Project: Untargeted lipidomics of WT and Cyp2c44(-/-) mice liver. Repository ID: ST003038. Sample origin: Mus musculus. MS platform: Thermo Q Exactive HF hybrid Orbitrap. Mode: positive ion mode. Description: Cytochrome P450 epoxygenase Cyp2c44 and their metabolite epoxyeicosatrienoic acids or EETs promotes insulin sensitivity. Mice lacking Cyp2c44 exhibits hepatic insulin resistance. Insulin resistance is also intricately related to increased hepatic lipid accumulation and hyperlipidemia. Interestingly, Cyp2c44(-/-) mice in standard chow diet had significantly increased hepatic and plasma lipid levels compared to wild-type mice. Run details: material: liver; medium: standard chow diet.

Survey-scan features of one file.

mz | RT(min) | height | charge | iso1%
1532.156 | 8.91 | 1.6e6 | 1 | 97
417.336 | 8.91 | 1.5e6 | - | -
1566.167 | 8.91 | 1.5e6 | 1 | 90
1347.070 | 8.91 | 1.3e6 | - | -
209.654 | 8.91 | 1.0e6 | - | -
716.598 | 8.91 | 9.6e5 | - | -
702.544 | 8.93 | 7.9e6 | 1 | 39
1584.191 | 8.93 | 3.7e6 | 1 | 88
1558.176 | 8.93 | 3.1e6 | 1 | 100
1490.153 | 8.93 | 1.9e6 | - | -
780.632 | 8.93 | 1.5e6 | 1 | 50
874.670 | 8.94 | 6.6e6 | 1 | 59
789.535 | 8.94 | 4.3e6 | - | -
789.552 | 8.94 | 3.2e6 | - | -
742.612 | 8.94 | 3.1e6 | 1 | 49
789.689 | 8.94 | 3.0e6 | - | -
1516.163 | 8.94 | 2.1e6 | 1 | 83
1329.067 | 8.94 | 1.8e6 | 1 | 83
1546.178 | 8.94 | 1.5e6 | - | -
558.510 | 8.94 | 1.2e6 | - | -
311.258 | 8.94 | 1.1e6 | - | -
728.560 | 8.95 | 8.5e6 | 1 | 46
1209.035 | 8.95 | 4.4e6 | 1 | 85
1407.136 | 8.95 | 2.8e6 | 1 | 98
784.162 | 8.95 | 1.1e6 | - | -
810.639 | 8.95 | 9.4e5 | - | -
619.530 | 8.96 | 7.8e6 | 1 | 51
1183.021 | 8.96 | 5.7e6 | 1 | 80
1255.075 | 8.96 | 4.3e6 | 1 | 75
300.987 | 8.96 | 2.9e6 | - | -
1381.119 | 8.96 | 2.2e6 | 1 | 97
606.798 | 8.96 | 2.1e6 | - | -
632.573 | 8.96 | 2.1e6 | - | -
614.319 | 8.96 | 1.9e6 | - | -
830.654 | 8.96 | 1.8e6 | - | -
263.237 | 8.96 | 1.7e6 | - | -
203.654 | 8.96 | 1.7e6 | - | -
203.660 | 8.96 | 1.2e6 | - | -
1355.096 | 8.96 | 1.0e6 | - | -
1203.046 | 8.98 | 9.6e6 | 1 | 74
